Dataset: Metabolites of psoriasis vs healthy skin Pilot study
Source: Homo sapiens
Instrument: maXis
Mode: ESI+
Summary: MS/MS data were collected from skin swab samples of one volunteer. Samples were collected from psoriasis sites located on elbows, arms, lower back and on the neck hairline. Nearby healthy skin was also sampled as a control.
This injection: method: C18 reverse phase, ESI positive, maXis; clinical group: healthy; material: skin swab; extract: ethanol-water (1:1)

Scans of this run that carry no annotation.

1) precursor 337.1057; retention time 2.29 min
83.082:22 134.097:19 137.058:29 143.102:12 155.106:21 166.101:22 185.000:20 211.261:17 221.005:16 223.093:13 225.102:17 246.243:22 259.023:20 261.161:29 277.114:12 279.023:28 285.116:26 286.037:15 286.891:20 287.879:10 292.151:16 303.126:22 307.067:25 314.994:7 319.153:16 319.281:15 335.203:15 337.108:100

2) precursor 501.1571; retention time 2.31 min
140.065:9 143.109:17 167.073:11 185.079:9 204.085:11 217.150:15 239.089:17 243.124:13 259.157:10 267.164:13 281.102:10 283.143:9 286.871:11 299.066:10 305.091:13 307.154:12 317.081:10 333.019:8 354.131:7 368.734:12 425.137:8 457.876:13 466.238:9 477.987:14 493.196:8 498.144:13 499.188:13 501.156:100

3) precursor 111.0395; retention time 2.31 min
85.541:67 87.002:45 89.508:41 90.526:63 98.511:100 99.529:37

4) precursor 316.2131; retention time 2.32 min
91.040:39 102.090:29 103.093:32 105.033:36 149.063:79 151.064:39 154.950:30 166.067:35 168.082:40 175.110:35 178.056:34 179.030:29 182.054:31 185.165:29 189.098:33 197.077:38 219.058:30 245.158:28 252.095:33 257.100:30 263.124:31 275.105:34 279.874:33 289.108:32 291.099:30 297.133:30 300.146:29 316.217:100

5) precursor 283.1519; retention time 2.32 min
95.086:26 119.052:26 121.032:16 161.059:28 165.121:17 167.071:29 175.107:19 180.107:21 187.107:23 204.187:17 210.093:18 211.108:21 223.138:19 229.113:19 242.247:21 247.101:9 250.054:33 265.105:17 265.147:34 268.153:19 283.149:100

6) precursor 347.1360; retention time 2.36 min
107.013:13 113.073:17 125.054:11 126.083:11 137.051:15 153.056:35 154.059:15 170.054:16 172.064:16 172.153:13 177.099:13 185.082:100 186.085:16 203.024:12 211.080:16 214.123:15 215.060:13 225.132:14 230.279:13 250.085:17 253.085:17 275.105:15 275.138:14 306.050:12 309.115:13 327.190:13 329.174:11 331.186:13

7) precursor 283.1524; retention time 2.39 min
83.086:39 151.104:31 159.092:30 165.083:27 167.107:44 184.125:30 185.011:33 189.097:25 193.071:31 209.120:18 211.076:37 212.135:17 216.173:31 217.080:52 241.014:41 251.098:42 255.156:19 261.049:24 261.743:39 265.142:24 277.064:28 283.150:100

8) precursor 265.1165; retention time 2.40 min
95.047:49 109.926:29 115.081:49 143.033:54 146.060:100 146.080:54 148.096:24 152.031:38 162.057:80 184.082:69 193.135:21 195.037:12 207.104:46 211.131:93 221.022:42 223.066:39 223.096:61 234.078:51 236.734:19 238.997:56 249.111:49 253.074:50

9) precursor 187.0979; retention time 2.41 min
105.070:37 123.081:96 123.096:46 125.095:100 140.112:49 141.088:53 146.042:36 153.107:26 159.004:29 166.060:76 168.110:33 169.085:55 171.114:53 181.947:39

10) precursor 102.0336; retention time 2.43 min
88.022:100 91.545:48 97.028:46 99.535:34 99.752:20

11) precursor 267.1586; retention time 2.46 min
115.075:18 123.041:17 125.058:18 129.074:26 137.095:18 157.048:40 157.100:20 157.918:32 159.077:15 161.072:19 171.080:21 179.105:14 187.069:25 190.059:20 191.107:16 195.068:19 199.042:14 201.117:13 203.070:13 213.106:21 214.106:24 221.147:15 234.139:14 240.080:21 248.118:9 249.113:32 249.149:14 267.157:100

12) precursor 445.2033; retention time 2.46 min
117.065:52 159.120:31 163.063:39 170.106:41 172.090:41 174.107:37 174.141:39 176.090:50 193.085:27 233.075:30 247.131:49 248.131:31 249.134:30 261.116:28 265.145:100 266.150:29 267.151:49 283.155:33 305.008:33 311.051:31 327.115:31 333.129:28 341.140:31 383.141:34 405.210:48 406.115:28 443.172:28 443.205:42

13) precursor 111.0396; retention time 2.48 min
87.005:50 88.023:54 96.007:100 99.014:40

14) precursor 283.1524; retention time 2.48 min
101.064:30 105.070:43 106.047:47 110.979:31 183.099:36 193.107:29 195.068:29 197.014:26 199.132:35 201.128:14 205.118:38 221.120:32 223.155:6 249.137:34 250.088:48 251.001:12 251.092:54 265.147:24 265.259:44 266.872:4 267.112:34 267.171:26 283.151:100

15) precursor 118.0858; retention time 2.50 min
84.569:3 92.095:39 104.285:20 118.087:100

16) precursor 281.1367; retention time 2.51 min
97.099:34 113.058:30 123.043:36 125.098:36 137.065:47 160.104:13 169.086:41 177.134:53 182.073:23 201.041:33 211.074:24 220.086:26 223.025:12 224.032:16 234.854:18 235.046:20 239.098:49 247.139:43 247.167:29 263.108:32 265.143:25 273.117:30 274.917:29 279.126:44 281.137:100

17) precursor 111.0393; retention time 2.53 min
79.016:66 87.003:93 99.013:100

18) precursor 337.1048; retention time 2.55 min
90.039:43 145.092:33 156.080:31 169.192:27 185.041:26 185.095:45 225.090:29 233.081:25 234.991:33 235.092:41 249.102:37 269.020:37 277.008:31 277.094:17 283.159:37 295.009:27 300.094:8 303.133:8 319.172:50 327.075:20 329.102:31 333.862:22 335.145:28 335.258:37 337.100:100

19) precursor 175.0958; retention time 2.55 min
83.086:26 110.007:17 128.066:9 133.927:19 147.122:21 157.971:5 158.001:18 158.091:20 158.958:20 159.956:12 163.053:23 175.099:100

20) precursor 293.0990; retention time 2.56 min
102.056:68 132.068:28 143.104:38 149.138:46 150.135:42 160.061:26 162.075:41 167.073:29 167.109:41 199.078:45 200.050:33 201.111:43 207.058:41 210.058:27 217.121:55 219.123:43 221.093:46 228.169:45 234.084:37 235.055:50 268.922:53 273.127:42 275.056:37 277.118:49 291.119:53 293.101:100

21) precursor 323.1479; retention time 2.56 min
123.083:49 127.033:20 135.839:20 162.995:19 165.055:35 173.002:40 182.073:45 197.067:5 199.000:54 205.035:33 225.102:52 233.127:27 242.074:48 249.259:27 251.139:42 264.998:52 268.244:34 270.048:18 271.192:26 273.160:35 288.078:46 305.136:20 305.175:51 307.154:29 309.017:41 312.690:52 323.145:100

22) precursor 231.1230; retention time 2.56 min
83.086:29 97.066:61 126.103:94 151.072:51 165.960:65 167.104:58 169.055:100 169.127:97 179.116:65 194.131:44 194.985:15 200.047:47 208.959:54 213.129:71 231.120:78

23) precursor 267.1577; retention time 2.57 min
96.095:25 109.100:16 121.064:24 125.059:25 139.075:26 141.088:31 145.097:24 157.085:26 159.075:24 172.121:22 173.101:20 179.065:21 182.932:22 187.110:23 189.128:18 209.117:19 213.141:27 221.117:17 227.090:19 231.100:25 231.125:20 233.069:17 238.033:26 249.077:24 249.113:21 249.148:31 251.294:18 267.159:100

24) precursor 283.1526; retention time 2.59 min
98.977:27 100.113:26 111.075:27 115.036:28 123.078:19 127.074:31 141.109:24 145.063:22 179.118:23 225.108:25 227.072:30 229.119:22 238.254:19 247.135:22 247.242:21 249.152:22 249.843:24 251.085:33 265.140:42 265.247:21 266.140:19 266.177:19 267.119:21 269.101:22 274.176:20 279.216:21 281.246:22 283.154:100

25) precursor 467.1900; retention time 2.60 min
120.006:14 151.033:11 184.074:10 209.103:9 225.117:14 245.087:10 249.090:12 251.061:11 257.097:13 259.074:9 263.121:9 265.144:12 269.137:9 295.043:12 297.157:10 297.250:11 305.140:9 305.960:10 307.175:11 309.077:14 313.971:12 365.109:9 374.051:10 406.908:13 442.172:12 456.728:9 465.320:11 467.188:100

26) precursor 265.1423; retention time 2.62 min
85.100:24 91.053:37 106.038:35 120.093:42 121.038:32 129.087:29 132.999:13 133.063:34 139.109:35 145.051:29 155.073:32 172.087:34 197.041:9 205.120:21 212.091:29 215.081:20 219.066:30 219.141:26 231.126:30 232.132:21 237.236:10 249.113:100 249.155:28

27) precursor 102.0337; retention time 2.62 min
79.016:94 88.027:48 88.039:69 89.898:36 97.029:100

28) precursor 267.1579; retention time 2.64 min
85.064:23 89.059:24 109.098:14 122.108:25 154.053:26 157.053:22 158.073:21 163.109:14 169.065:21 172.087:20 173.056:17 177.049:25 191.109:21 193.121:27 199.087:21 203.095:26 207.078:22 212.091:26 213.110:43 214.117:12 227.021:22 231.122:16 233.124:17 249.027:12 249.115:47 249.149:16 250.129:16 267.157:100

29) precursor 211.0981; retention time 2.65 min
83.048:27 105.034:42 109.064:36 111.044:13 121.064:25 125.105:22 133.104:22 135.040:26 137.025:7 137.099:23 139.059:29 140.112:22 149.059:100 149.131:33 150.059:26 153.089:25 157.070:22 165.088:30 165.809:16 169.117:23 175.097:22 190.001:26 195.121:12 211.099:33

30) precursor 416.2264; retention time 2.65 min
107.075:20 123.120:47 132.074:20 133.090:22 141.090:20 156.100:25 159.063:22 177.112:40 181.068:24 193.044:20 197.120:22 202.109:46 216.125:42 217.120:20 218.094:20 221.140:29 225.000:24 231.064:23 247.104:28 251.079:21 263.137:22 292.087:29 327.211:21 363.094:20 379.213:21 380.977:26 413.236:21 416.227:100

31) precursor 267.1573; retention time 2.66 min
95.045:12 127.074:17 144.960:12 146.099:11 157.053:10 163.109:11 173.099:14 182.986:17 185.114:10 186.138:9 187.075:12 199.095:11 204.078:23 208.078:12 209.107:15 219.098:10 225.114:10 227.090:9 231.126:9 231.152:13 232.141:10 233.114:15 234.096:13 244.048:9 249.112:16 251.090:10 251.149:9 267.159:100

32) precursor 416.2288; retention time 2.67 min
123.116:49 124.117:40 128.111:36 155.004:43 158.078:32 162.080:47 167.073:40 183.158:57 190.097:45 202.104:71 203.104:39 207.161:43 219.091:33 223.090:49 227.117:36 231.085:49 234.135:43 256.186:39 266.158:48 303.129:40 306.103:47 307.196:33 379.147:33 381.124:49 383.149:32 396.173:35 397.222:38 416.230:100

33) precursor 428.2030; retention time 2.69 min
89.059:26 103.073:28 104.105:26 131.082:15 167.114:18 183.094:18 184.075:59 186.081:20 196.102:17 237.135:17 239.092:21 252.148:30 266.047:21 267.151:23 273.074:17 274.120:19 277.127:23 291.190:23 332.222:26 358.175:26 376.111:25 381.187:24 391.242:17 394.970:19 399.122:18 408.264:19 411.206:21 428.202:100

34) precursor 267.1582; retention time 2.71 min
104.926:18 109.067:19 111.077:20 131.087:19 133.058:17 133.084:15 135.082:16 137.102:17 157.048:16 159.081:16 161.094:16 167.106:19 170.075:15 174.141:22 175.057:19 191.110:33 196.122:16 199.072:16 203.109:21 206.089:16 213.113:29 219.105:20 219.783:16 231.126:41 249.042:17 249.111:100 249.150:17 267.158:90

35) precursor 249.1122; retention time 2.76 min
125.129:13 129.017:20 130.072:13 139.106:15 147.043:17 157.046:36 159.082:37 160.084:16 162.095:16 170.124:24 177.052:19 183.104:24 185.044:14 187.072:17 189.089:19 189.163:22 190.069:13 191.063:18 193.082:15 195.140:13 206.929:20 219.129:23 227.102:19 231.049:17 231.103:16 232.111:14 241.067:14 249.110:100

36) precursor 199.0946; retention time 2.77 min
99.044:55 111.044:35 168.056:46 175.031:31 176.016:33 176.972:37 181.095:49 188.857:32 199.093:100

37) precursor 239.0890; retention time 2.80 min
83.048:6 110.948:6 120.082:11 140.149:6 141.998:5 142.121:4 163.040:7 163.077:7 169.049:4 173.192:4 175.097:3 190.094:5 192.103:8 199.087:5 203.124:6 205.117:5 210.052:4 219.104:6 220.101:4 221.149:3 221.229:6 224.226:6 239.090:100

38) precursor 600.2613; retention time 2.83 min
132.109:21 156.075:19 167.070:21 205.086:22 217.027:22 227.107:18 233.121:21 235.101:28 239.088:22 249.114:100 249.149:22 253.087:21 271.107:19 292.155:21 302.185:21 307.110:45 308.111:21 324.130:19 337.111:19 341.166:20 355.157:18 355.202:19 405.182:20 418.144:20 419.068:20 465.123:18 527.151:19 538.305:20

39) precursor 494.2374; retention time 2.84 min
85.031:47 101.060:42 109.030:47 125.058:43 140.067:36 151.037:36 159.014:39 169.052:44 175.097:53 183.088:44 198.114:40 211.075:67 215.072:38 217.121:38 225.092:58 236.077:41 237.093:68 239.096:57 244.166:40 259.109:45 271.074:42 279.136:42 281.152:41 297.145:100 299.158:40 304.134:38 313.858:37 484.227:44

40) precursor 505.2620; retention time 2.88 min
121.097:36 137.099:39 145.051:35 166.129:30 181.052:33 186.102:36 191.153:36 209.153:33 211.168:100 213.167:30 217.062:27 237.114:37 251.070:34 265.136:38 267.154:53 291.124:43 307.119:34 321.166:33 337.179:31 339.156:30 341.085:32 343.100:33 347.210:53 367.079:29 376.169:28 394.094:32 449.298:34 503.108:32

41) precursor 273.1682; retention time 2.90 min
95.047:48 105.068:43 111.077:42 119.093:37 121.110:48 123.107:34 133.031:44 139.043:43 144.093:47 145.018:48 153.092:35 155.110:32 188.104:34 195.076:48 197.220:5 239.129:39 244.082:34 255.201:36 257.135:40 273.169:100

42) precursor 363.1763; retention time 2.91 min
111.082:44 119.054:53 123.078:50 125.095:55 130.040:59 139.048:47 152.063:63 155.113:41 157.065:52 163.013:54 167.068:89 168.074:47 172.111:52 181.048:100 182.057:83 199.084:47 207.018:44 210.075:53 212.091:48 235.092:51 255.102:53 309.125:46 312.153:44 317.149:47 327.183:45 333.103:44 344.106:52 345.195:59

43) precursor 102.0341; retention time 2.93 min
79.020:60 84.959:32 88.024:100 97.028:85

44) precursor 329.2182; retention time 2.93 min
135.082:20 139.080:20 151.084:24 155.110:22 175.039:22 181.044:20 203.143:21 206.872:29 209.094:35 211.074:23 227.075:39 227.102:25 235.073:23 237.093:35 261.106:20 262.158:26 263.128:20 266.138:21 271.078:22 282.267:20 293.116:25 293.212:40 301.135:21 311.142:20 312.128:23 313.146:40 313.211:24 329.218:100

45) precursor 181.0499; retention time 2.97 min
87.009:16 97.068:23 110.038:17 115.977:18 121.099:16 123.026:19 126.971:16 137.088:6 138.954:25 139.822:15 141.958:22 142.026:18 143.919:16 145.109:14 159.974:18 162.006:15 162.060:12 163.033:22 163.117:29 165.121:18 171.064:20 181.052:100

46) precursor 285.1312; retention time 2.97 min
82.035:10 93.071:17 122.095:13 123.037:14 150.098:11 160.998:7 167.078:15 179.121:11 183.094:13 185.079:13 187.170:14 189.089:14 190.094:13 191.013:16 197.120:13 232.147:11 233.115:9 237.019:10 239.160:13 251.130:25 258.962:9 266.116:19 269.140:33 269.174:11 273.324:13 283.117:13 283.149:12 285.129:100

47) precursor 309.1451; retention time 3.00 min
99.042:26 121.047:17 127.074:23 127.150:28 133.095:19 136.036:21 139.051:45 140.948:23 165.136:27 169.047:33 177.139:18 183.061:19 205.089:17 220.073:23 229.158:24 242.994:16 263.037:21 265.257:18 271.160:20 273.131:17 288.085:22 291.106:17 291.136:22 292.105:20 292.134:17 307.116:43 307.150:44 309.144:100

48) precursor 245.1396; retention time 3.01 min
81.072:22 85.108:28 97.101:37 109.102:18 125.097:37 127.103:11 171.069:12 171.099:15 172.108:6 189.116:16 190.072:11 209.134:16 213.074:18 226.970:12 227.133:28 227.162:20 227.186:15 229.103:25 245.137:100

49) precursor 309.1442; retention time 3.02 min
99.052:18 116.060:14 139.001:15 139.049:18 143.104:14 165.136:20 169.103:18 183.040:20 209.037:20 225.096:14 225.141:16 229.077:16 229.155:16 238.082:16 245.098:15 263.107:15 265.150:20 267.080:16 275.160:18 277.051:23 290.089:17 291.101:22 291.154:18 292.145:15 301.097:16 307.111:16 307.152:26 309.146:100

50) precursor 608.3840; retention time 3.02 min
89.059:84 122.081:62 133.089:57 133.823:59 151.042:61 170.067:56 177.115:58 221.138:59 265.163:64 267.153:60 268.173:52 283.196:56 307.160:88 309.173:88 328.147:55 331.114:51 349.172:93 365.126:57 366.196:60 367.174:63 384.968:57 420.693:59 429.143:56 430.004:60 434.112:78 519.080:52 596.284:54 608.385:100

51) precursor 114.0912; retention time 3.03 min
113.094:35 114.032:42 114.056:21 114.091:100
